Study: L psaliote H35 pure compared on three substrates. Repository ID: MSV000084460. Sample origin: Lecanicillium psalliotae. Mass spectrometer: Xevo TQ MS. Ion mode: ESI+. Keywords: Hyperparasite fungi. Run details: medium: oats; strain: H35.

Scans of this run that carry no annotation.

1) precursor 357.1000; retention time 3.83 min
mz,intensity
122.036,6
137.060,100
138.063,20
151.039,25
193.082,6
198.021,8
203.069,6
205.088,8
210.118,7
285.076,6
286.083,6
287.082,6
295.089,6
296.125,7
299.098,7
313.132,8
316.067,5
317.100,6
318.059,9
327.124,38
328.126,12
339.119,6
340.088,6
341.128,8
341.204,7
343.187,6
357.099,8

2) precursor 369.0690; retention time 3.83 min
mz,intensity
70.065,46
86.098,30
147.080,19
160.132,16
161.061,13
167.034,16
173.061,12
175.075,54
183.149,100
184.154,12
201.083,12
211.143,17
229.079,15
277.086,20
285.112,19
295.096,37
305.081,10
309.072,23
313.106,48
323.090,67
324.087,17
325.115,15
327.085,13
333.072,11
341.103,83
342.107,29
342.131,14
351.089,47

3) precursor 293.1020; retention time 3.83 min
mz,intensity
87.044,38
88.048,1
190.087,1
208.098,1
237.003,5
276.123,100
277.127,15
278.129,2

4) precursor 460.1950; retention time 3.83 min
mz,intensity
86.094,75
115.053,31
120.080,46
132.102,35
147.038,40
152.152,34
160.132,34
194.115,36
205.050,61
231.027,45
232.094,30
236.151,29
291.167,31
314.198,36
321.092,30
329.070,33
347.126,100
360.100,38
361.134,50
374.122,52
379.079,34
397.133,38
398.145,32
414.162,80
430.271,35
442.208,34
444.165,30
444.203,32

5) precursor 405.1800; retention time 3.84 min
mz,intensity
95.047,25
120.079,25
166.123,25
176.108,41
194.119,95
195.119,21
226.104,24
291.169,26
299.092,22
301.153,31
306.079,32
309.177,24
323.176,38
332.055,100
341.148,34
344.076,22
345.209,60
359.202,30
369.178,58
369.203,22
374.111,51
375.111,29
386.266,30
387.192,60
391.188,22

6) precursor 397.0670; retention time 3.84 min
mz,intensity
120.080,76
177.100,39
194.112,30
243.143,34
250.106,100
284.053,28
284.085,26
285.069,42
309.080,28
312.088,44
316.088,39
325.093,30
339.074,27
340.083,43
341.087,29
344.077,53
368.066,33
368.082,63
369.083,54
369.101,76
371.096,30
372.109,28
379.086,30
379.167,34
379.227,36
380.076,33
380.146,25
382.091,32

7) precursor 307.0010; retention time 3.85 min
mz,intensity
86.097,55
103.057,23
120.080,100
160.131,22
163.013,20
222.043,29
233.008,19
233.091,19
247.062,71
248.087,21
249.079,25
250.067,28
252.068,18
261.103,33
266.051,21
268.111,23
274.138,27
275.057,93
276.058,18
276.123,45
288.079,22
288.157,58
289.154,38
291.113,20
291.172,29
292.091,23
293.068,30

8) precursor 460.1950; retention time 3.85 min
mz,intensity
86.098,10
110.065,10
120.079,15
130.068,10
155.075,11
178.113,12
185.165,11
194.114,10
256.027,13
275.176,11
295.084,22
308.098,10
313.099,10
329.075,22
343.106,16
347.119,12
374.986,12
387.164,10
414.161,100
415.167,13
416.165,19
424.114,11
431.084,11
441.243,10
442.153,10
443.121,12
444.108,16
460.196,28

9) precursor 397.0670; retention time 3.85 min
mz,intensity
120.080,100
167.033,21
189.106,25
250.106,31
254.085,17
268.124,18
295.166,17
297.085,19
302.153,17
309.071,18
316.083,17
340.080,32
341.096,25
344.075,27
351.090,32
351.141,18
351.161,30
366.117,27
368.078,36
369.097,39
372.102,29
378.222,19
379.079,34
379.188,18
380.121,29
381.179,19
382.094,16
382.126,20

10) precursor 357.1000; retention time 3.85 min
mz,intensity
137.062,67
150.050,31
190.110,43
193.083,25
221.962,32
235.065,32
241.045,47
260.188,27
263.055,86
294.158,78
296.189,68
300.080,35
301.065,26
303.046,28
314.103,30
325.177,23
330.098,24
338.189,75
340.089,43
340.130,42
341.114,38
342.139,100
343.069,34
343.088,26
343.125,24
343.204,42
343.231,25
357.102,75

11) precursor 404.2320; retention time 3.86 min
mz,intensity
70.065,16
86.095,3
120.080,14
183.151,3
194.117,28
195.119,3
217.126,3
221.127,7
271.132,3
274.164,48
275.169,4
287.046,3
291.059,3
291.171,100
292.173,17
330.051,3
331.090,4
344.194,3
362.065,3
372.068,5
374.108,3
374.264,2
386.163,16
387.163,3
387.216,4

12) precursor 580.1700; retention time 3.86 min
mz,intensity
109.067,7
120.078,15
150.052,9
194.130,13
201.019,9
231.064,7
241.050,35
257.042,10
287.058,18
296.125,13
301.073,9
312.117,8
319.137,7
322.103,12
323.107,8
340.118,17
341.120,8
395.087,8
400.125,12
435.076,8
450.134,8
463.060,10
481.077,100
482.080,19
488.144,9
498.122,11
516.126,13
534.143,11

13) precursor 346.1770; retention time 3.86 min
mz,intensity
130.065,5
132.079,3
141.102,3
143.072,5
144.080,4
159.091,5
170.059,3
172.110,3
174.091,18
175.093,4
216.101,100
217.105,14
233.129,17
234.139,2
255.039,21
256.040,4
272.174,4
283.170,2
288.086,2
305.025,2
309.180,3
314.096,3
315.056,5
327.138,3
327.197,5
329.056,2
329.205,2
346.180,2

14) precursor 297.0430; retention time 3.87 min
mz,intensity
167.063,3
173.097,1
185.067,1
195.054,2
198.063,2
217.085,1
225.104,1
229.025,2
237.163,1
239.078,1
251.081,67
252.089,100
253.092,17
254.093,2
255.028,2
255.045,2
255.110,1
257.055,1
257.079,1
260.049,1
270.154,1
278.168,2
279.077,7
279.133,1
280.063,1
280.112,1
281.084,2
282.088,3

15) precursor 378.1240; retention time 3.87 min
mz,intensity
120.081,10
160.055,12
205.069,12
220.061,10
236.091,34
238.044,10
243.087,14
254.032,12
256.970,11
264.082,100
265.089,12
267.131,12
303.106,9
309.077,9
322.055,9
335.095,15
336.099,13
345.035,15
351.087,20
352.081,26
360.132,9
360.148,25
363.090,19

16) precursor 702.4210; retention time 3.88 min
mz,intensity
70.065,15
86.098,28
124.961,14
159.087,14
177.052,11
208.112,13
256.045,12
258.113,16
263.134,11
271.998,14
272.091,14
302.151,100
303.158,12
308.171,12
375.069,16
408.096,14
422.170,13
450.193,11
460.143,16
488.240,11
572.149,14
591.723,12
650.272,14
660.255,12
670.280,16
683.287,11
687.179,14
687.238,11

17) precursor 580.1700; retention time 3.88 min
mz,intensity
120.081,36
177.055,18
187.037,20
188.073,23
229.161,22
241.046,18
274.111,21
295.140,18
300.086,16
326.125,16
340.119,17
376.121,20
407.041,29
417.121,19
461.127,18
463.074,18
464.074,23
464.105,34
481.074,100
482.080,36
492.090,21
499.045,40
517.133,17
534.136,29
562.137,44
562.226,23
565.166,22
566.154,16

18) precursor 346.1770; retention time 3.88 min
mz,intensity
174.092,23
197.135,6
211.148,7
216.101,81
217.103,10
233.132,7
234.075,8
234.131,6
249.157,6
255.042,100
256.041,14
258.135,6
266.006,6
267.176,16
268.120,6
283.034,11
286.105,22
287.106,10
304.114,6
309.186,8
311.200,20
314.101,34
315.058,19
327.197,11
329.147,5
329.190,11
329.216,27
330.199,7

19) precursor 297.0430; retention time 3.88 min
mz,intensity
144.075,3
167.062,4
195.114,3
211.049,3
225.104,3
229.022,3
251.047,3
251.081,65
252.090,100
252.163,5
253.092,22
255.041,5
255.083,8
255.131,3
256.082,4
257.043,3
264.072,3
268.096,3
278.079,3
279.070,6
279.084,4
279.205,4
280.103,4
281.083,3

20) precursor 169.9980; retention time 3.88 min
mz,intensity
115.054,77
116.059,26
118.062,8
121.031,12
128.054,22
128.064,24
128.951,18
130.008,12
141.069,100
142.064,68
143.064,46
143.074,35
143.085,10
144.083,83
145.065,16
145.098,10
145.108,12
146.063,10
147.074,9
153.016,11
153.071,25
154.078,84
155.082,30
155.992,9
156.043,14
156.078,12
156.092,14
168.079,31

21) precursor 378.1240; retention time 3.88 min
mz,intensity
120.081,67
191.114,34
236.091,64
289.116,41
306.077,74
307.088,31
314.093,33
316.195,36
320.158,34
325.096,45
332.096,33
333.083,42
340.135,32
346.130,94
350.106,34
352.082,47
360.139,100
361.117,44
361.144,62
361.211,37
363.089,34
363.236,55
364.125,55

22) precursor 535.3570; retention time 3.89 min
mz,intensity
72.079,21
86.096,100
136.074,40
162.091,59
185.165,42
193.085,33
194.078,30
195.022,26
210.110,50
238.118,25
241.085,22
245.123,21
278.083,35
280.119,25
323.194,19
343.093,21
352.084,33
358.054,19
366.099,25
371.049,20
377.104,23
430.131,22
489.081,28
495.200,19
506.683,21
518.206,26
519.229,20
520.177,25

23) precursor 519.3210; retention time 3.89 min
mz,intensity
70.066,24
135.046,25
136.074,54
160.135,29
239.120,23
257.190,24
262.103,20
263.124,21
264.116,25
273.132,26
285.124,27
311.061,27
323.202,26
337.054,26
360.202,45
367.077,23
386.149,53
438.140,100
439.144,30
473.205,33
475.186,27
475.350,25
484.183,22
490.189,27
500.097,35
502.189,29
504.246,20
505.223,23

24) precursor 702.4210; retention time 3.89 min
mz,intensity
70.066,48
86.095,100
87.098,42
120.083,54
121.068,50
135.046,41
154.087,34
183.148,55
189.059,49
216.096,49
248.091,43
268.172,39
293.191,35
297.103,38
302.149,52
341.180,34
377.151,36
398.047,39
404.199,36
411.302,36
433.077,39
476.191,33
477.275,69
523.204,38
536.147,42
539.102,48
628.181,40
639.265,40

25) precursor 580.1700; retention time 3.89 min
mz,intensity
120.080,35
150.059,36
159.099,94
206.078,38
250.114,37
268.063,48
306.133,33
331.183,100
335.048,34
339.048,42
340.119,32
351.156,58
379.161,94
411.067,61
423.071,32
436.099,55
463.135,33
464.115,35
467.064,33
481.082,84
487.126,32
491.016,38
492.094,46
561.308,40
562.154,52
562.254,44
563.200,39
563.244,33

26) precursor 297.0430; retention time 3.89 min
mz,intensity
130.066,15
170.065,9
173.060,28
193.075,10
195.057,22
195.097,10
197.131,9
210.115,15
237.069,10
241.094,13
244.058,9
244.100,9
251.082,65
252.088,100
252.128,19
253.102,17
255.080,55
256.069,20
256.100,14
256.154,10
278.103,18
279.120,10
280.085,11
281.069,15
283.078,15

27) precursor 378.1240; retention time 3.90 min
mz,intensity
180.066,81
235.110,53
236.088,63
264.085,68
280.083,100
283.030,50
321.012,68
333.097,50
333.153,50
335.102,64
336.131,66
341.079,72
351.100,62
359.120,74
359.203,54
360.085,54
360.124,75
360.149,57
360.189,75
361.112,53
361.142,92
362.115,68
363.094,57
364.215,64

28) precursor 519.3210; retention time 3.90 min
mz,intensity
86.094,65
160.130,46
168.131,47
231.079,64
233.129,91
248.085,71
296.204,49
324.157,57
336.121,52
351.138,52
360.194,96
361.070,66
361.187,60
385.172,59
386.144,100
420.062,59
439.063,71
457.118,53
457.143,53
460.196,50
478.172,45
480.103,54
502.198,48
502.237,55
503.162,92
503.219,62
504.153,52
504.208,48

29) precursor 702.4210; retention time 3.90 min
mz,intensity
86.095,100
109.028,26
159.093,22
193.089,22
207.108,21
215.142,48
245.080,25
248.090,33
255.118,22
257.181,33
262.110,44
263.102,33
284.134,23
290.143,26
302.147,30
330.183,25
408.174,23
413.019,29
428.447,27
439.094,27
477.264,24
477.286,26
491.154,38
518.173,22
582.207,22
644.177,30
658.209,22
670.256,25

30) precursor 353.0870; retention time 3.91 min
mz,intensity
151.110,15
168.102,15
221.078,68
222.099,32
226.021,15
249.075,100
250.081,16
251.054,12
277.105,86
282.072,14
286.143,12
291.091,24
298.066,20
301.074,17
308.225,31
309.096,12
309.132,69
310.111,14
310.135,12
316.021,13
318.098,22
319.079,41
328.185,15
336.094,14
336.109,24
339.084,18

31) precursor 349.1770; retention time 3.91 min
mz,intensity
139.065,28
221.077,70
249.070,39
274.005,23
277.103,53
305.224,100
306.223,22
309.136,58
321.060,91
322.065,25
333.068,20
333.163,25

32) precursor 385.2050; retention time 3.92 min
mz,intensity
86.096,11
110.062,13
120.082,26
131.050,15
180.142,16
190.123,19
208.132,100
209.134,12
226.146,18
229.088,10
273.123,10
295.102,15
303.204,32
324.089,11
326.060,31
327.083,13
328.076,11
339.226,22
340.234,16
344.074,11
346.198,12
349.212,43
367.222,69
368.120,11
368.220,14
369.104,15
370.096,35
370.143,12

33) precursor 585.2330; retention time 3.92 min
mz,intensity
86.095,36
137.066,11
194.119,16
246.107,15
268.106,19
279.075,14
291.172,11
296.103,15
310.105,15
328.102,12
328.175,12
350.085,12
354.096,26
354.113,11
376.147,11
382.082,16
382.097,18
402.096,17
446.183,14
473.163,12
491.147,26
525.063,13
553.186,100
554.175,21
554.207,13
555.189,23
569.190,17
570.239,12

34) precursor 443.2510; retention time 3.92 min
mz,intensity
70.064,11
86.097,34
120.083,4
132.082,5
133.102,3
143.117,21
144.080,4
159.093,5
160.133,15
171.111,5
174.092,8
183.149,9
199.181,17
200.186,3
205.048,5
216.102,57
217.106,7
217.152,6
221.135,3
227.168,5
233.127,38
234.132,4
285.187,4
289.069,3
330.181,100
331.185,21
332.189,5
402.105,6

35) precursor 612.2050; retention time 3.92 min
mz,intensity
86.099,23
159.089,8
180.067,7
201.019,11
226.143,7
231.064,7
261.122,10
263.139,7
301.155,8
351.080,6
395.087,7
397.099,7
399.069,8
432.188,20
454.109,7
458.099,7
458.134,7
481.078,17
482.073,8
498.108,8
499.087,100
500.095,30
501.089,16
551.262,7
594.212,9
595.165,8
596.282,6
596.343,10

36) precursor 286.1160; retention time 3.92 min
mz,intensity
83.084,26
135.044,11
143.108,23
154.085,19
163.040,11
180.060,11
180.139,11
205.049,29
218.118,12
220.098,13
226.144,94
227.096,9
240.159,40
244.097,10
244.115,9
244.134,12
245.085,14
245.116,23
247.060,12
260.126,16
267.173,13
268.113,100
269.129,19
270.110,11
271.057,12
271.103,9
271.126,12
271.146,41

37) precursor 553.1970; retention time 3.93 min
mz,intensity
70.067,19
86.096,26
169.131,15
183.115,16
197.129,15
210.113,12
219.116,32
233.130,30
293.193,31
296.194,14
307.208,13
326.076,13
326.251,15
345.058,14
351.089,13
360.197,42
378.160,30
380.166,52
398.115,18
414.086,12
424.101,30
425.080,13
441.125,100
442.119,12
454.299,12
535.169,18
536.137,16
537.152,16

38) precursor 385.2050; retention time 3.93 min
mz,intensity
208.134,73
256.089,35
273.121,53
273.135,30
285.132,31
322.085,49
325.070,30
326.077,37
326.128,33
329.107,34
339.231,70
341.100,34
343.121,32
349.212,34
356.044,33
356.077,61
357.067,35
357.150,48
367.084,38
367.184,48
367.222,100
368.116,59
369.092,62
369.112,54
369.194,44
370.093,55
371.128,37

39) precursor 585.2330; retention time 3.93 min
mz,intensity
86.098,35
140.069,32
272.108,42
284.049,46
291.170,79
324.112,32
340.124,49
347.135,39
354.058,43
357.254,45
368.131,62
369.134,44
374.126,33
378.201,32
380.152,33
417.095,39
437.229,39
456.202,41
473.154,46
521.280,32
525.167,33
527.234,43
541.246,49
549.220,35
553.191,47
556.186,33
569.248,100
569.292,42

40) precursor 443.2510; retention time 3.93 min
mz,intensity
70.064,12
86.097,80
114.095,11
120.079,6
133.100,10
143.118,26
144.121,6
160.129,13
160.139,13
171.120,8
183.149,7
199.182,19
203.067,9
216.103,42
217.106,11
217.154,16
233.129,28
267.184,8
285.185,14
289.070,11
330.182,100
331.182,15
355.126,7
369.086,6
385.120,11
403.074,7
425.094,7
425.180,8

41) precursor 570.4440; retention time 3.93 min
mz,intensity
86.095,100
93.072,14
135.043,25
144.104,20
154.082,16
160.132,18
167.058,17
185.165,64
199.181,60
210.109,16
213.152,37
213.162,88
214.163,14
226.145,22
227.177,44
253.225,15
257.185,37
259.113,35
268.112,80
281.220,14
285.131,38
286.122,19
288.062,16
288.124,16
326.245,43
328.140,17
397.212,26
527.151,20

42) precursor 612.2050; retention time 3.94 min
mz,intensity
109.063,14
137.058,19
181.049,14
183.144,15
201.017,14
350.071,28
376.073,15
406.060,21
432.191,14
436.135,16
466.098,24
481.077,35
491.108,15
498.101,71
499.070,33
499.101,100
500.081,14
503.263,15
526.088,18
534.175,19
575.195,18
582.236,26
583.151,14
583.182,17
595.255,22
596.193,15
597.344,14
612.208,30

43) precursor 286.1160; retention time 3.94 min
mz,intensity
83.086,7
105.026,6
107.052,7
143.106,6
169.008,9
180.139,7
205.050,23
211.117,7
215.062,10
216.066,23
218.126,7
226.146,23
228.064,7
229.118,8
240.164,8
243.085,13
257.116,7
259.073,6
260.054,10
267.052,10
267.146,9
268.111,100
269.119,23
270.109,6
271.123,6
271.147,27

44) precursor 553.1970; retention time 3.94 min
mz,intensity
86.099,8
136.074,9
159.064,16
190.088,17
194.115,10
197.125,12
225.121,9
247.169,7
285.075,9
343.235,100
344.241,15
372.199,8
378.153,9
378.243,12
380.169,28
416.081,8
424.095,8
441.127,33
442.123,8
494.203,7
511.313,13
513.277,9
524.306,7
535.146,14
536.271,13
537.230,8
539.205,8
553.198,34

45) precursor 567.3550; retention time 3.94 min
mz,intensity
86.098,100
120.082,29
154.083,37
172.079,26
185.163,45
199.178,59
211.139,27
213.156,36
225.118,38
227.175,73
242.122,26
245.185,29
257.190,34
268.112,47
291.172,29
326.237,27
328.079,35
367.082,29
372.072,30
376.182,31
501.155,27
505.298,27
506.288,27
549.178,36
550.203,25
550.256,54
551.225,25
553.179,35

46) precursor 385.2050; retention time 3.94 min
mz,intensity
181.016,47
189.087,67
208.126,54
296.090,55
300.127,47
301.173,61
304.187,54
304.254,47
312.112,57
327.089,62
328.091,79
339.233,100
341.087,49
346.031,98
349.127,56
349.213,58
355.072,49
356.051,71
367.212,65
368.145,67
369.140,62
371.120,52

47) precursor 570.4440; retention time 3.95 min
mz,intensity
86.095,95
120.080,23
135.045,46
187.143,19
199.181,34
213.104,45
216.103,22
219.147,21
227.173,47
239.123,32
259.108,38
268.113,34
285.111,31
285.128,44
303.133,25
306.137,24
326.247,21
343.238,22
351.131,43
381.152,24
440.088,20
472.106,20
505.289,34
522.224,100
540.236,44
540.271,20
553.173,22
554.256,24

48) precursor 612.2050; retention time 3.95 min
mz,intensity
70.065,16
86.098,14
136.060,13
287.051,14
296.190,15
329.060,16
330.167,24
330.183,13
352.115,14
370.275,13
383.065,12
385.133,19
408.112,14
452.298,13
465.073,13
480.106,16
481.078,19
482.249,13
494.122,13
498.108,26
498.306,14
499.092,100
500.097,43
535.148,12
549.149,15
582.218,13
593.225,15
612.205,26

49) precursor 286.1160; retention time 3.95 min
mz,intensity
175.031,7
187.120,7
197.104,7
204.029,13
217.086,9
240.162,9
241.086,6
242.080,9
242.112,8
244.133,11
246.002,9
246.109,12
247.055,13
258.074,7
267.060,7
267.183,8
268.088,7
268.110,100
269.115,16
270.035,8
270.085,7
270.123,9
270.169,21
286.113,28

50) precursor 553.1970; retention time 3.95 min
mz,intensity
136.079,16
169.131,16
190.090,20
286.114,15
312.119,17
326.101,29
343.238,100
351.087,46
352.086,16
353.099,15
354.108,16
360.200,17
363.184,21
369.100,67
370.095,17
379.082,15
380.168,20
382.088,16
397.090,24
491.148,19
491.283,15
511.322,24
518.121,15
535.121,18
536.150,19
536.309,24
537.192,15
537.246,18

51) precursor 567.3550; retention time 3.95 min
mz,intensity
86.095,35
113.059,64
154.084,22
227.174,33
260.093,25
285.090,21
310.071,21
319.045,22
328.081,100
343.107,21
343.242,70
344.076,81
357.094,20
372.070,40
375.215,27
376.142,34
397.205,22
483.305,24
485.145,26
487.154,26
550.236,21
551.144,21
551.184,24
551.269,32
552.156,20
567.355,22
